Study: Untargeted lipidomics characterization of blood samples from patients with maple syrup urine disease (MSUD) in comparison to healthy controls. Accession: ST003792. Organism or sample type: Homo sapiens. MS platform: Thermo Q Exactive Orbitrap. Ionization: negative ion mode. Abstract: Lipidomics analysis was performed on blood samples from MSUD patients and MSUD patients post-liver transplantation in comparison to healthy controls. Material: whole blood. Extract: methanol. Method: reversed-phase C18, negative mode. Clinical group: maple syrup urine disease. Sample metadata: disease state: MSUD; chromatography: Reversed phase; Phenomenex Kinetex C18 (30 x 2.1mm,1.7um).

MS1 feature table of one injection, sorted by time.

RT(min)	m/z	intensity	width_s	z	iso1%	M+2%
4.08	650.140	4.4e4	47	-	-	-
4.08	520.352	4.1e4	62	-	-	-
4.08	239.129	3.1e4	49	-	-	-
4.08	283.280	2.9e4	4	-	-	-
4.08	729.627	2.8e4	16	-	-	-
4.08	219.087	2.8e4	21	-	-	-
4.08	557.334	2.4e4	6	-	-	-
4.08	215.165	2.3e4	5	-	-	-
4.08	774.637	2.1e4	6	-	-	-
4.08	299.187	2.0e4	3	-	-	-
4.08	315.254	2.0e4	4	-	-	-
4.09	365.266	1.6e5	68	-	-	-
4.09	549.423	3.5e4	35	-	-	-
4.09	413.222	2.4e4	41	-	-	-
4.09	373.187	2.2e4	4	-	-	-
4.09	375.167	2.1e4	9	-	-	-
4.10	337.185	8.2e4	62	-	-	-
4.10	511.359	5.3e4	49	1	40	-
4.10	411.094	4.3e4	25	-	-	-
4.10	212.979	4.0e4	70	-	-	-
4.10	519.390	3.6e4	45	-	-	-
4.10	667.516	3.3e4	41	-	-	-
4.10	418.974	2.3e4	4	-	-	-
4.10	384.147	2.3e4	4	-	-	-
4.10	283.228	2.0e4	5	-	-	-
4.10	409.405	1.8e4	6	-	-	-
4.11	585.529	1.4e5	25	1	42	-
4.11	417.341	4.6e4	46	-	-	-
4.11	614.564	4.2e4	25	-	-	-
4.11	536.407	4.0e4	46	-	-	-
4.11	677.552	3.9e4	35	-	-	-
4.11	953.858	3.2e4	12	1	66	-
4.11	227.015	2.6e4	49	-	-	-
4.11	500.978	2.6e4	5	-	-	-
4.11	239.159	2.6e4	4	-	-	-
4.11	475.383	2.5e4	13	-	-	-
4.11	339.183	2.5e4	7	-	-	-
4.11	324.172	2.3e4	6	-	-	-
4.11	839.563	2.2e4	5	-	-	-
4.11	397.245	2.1e4	5	-	-	-
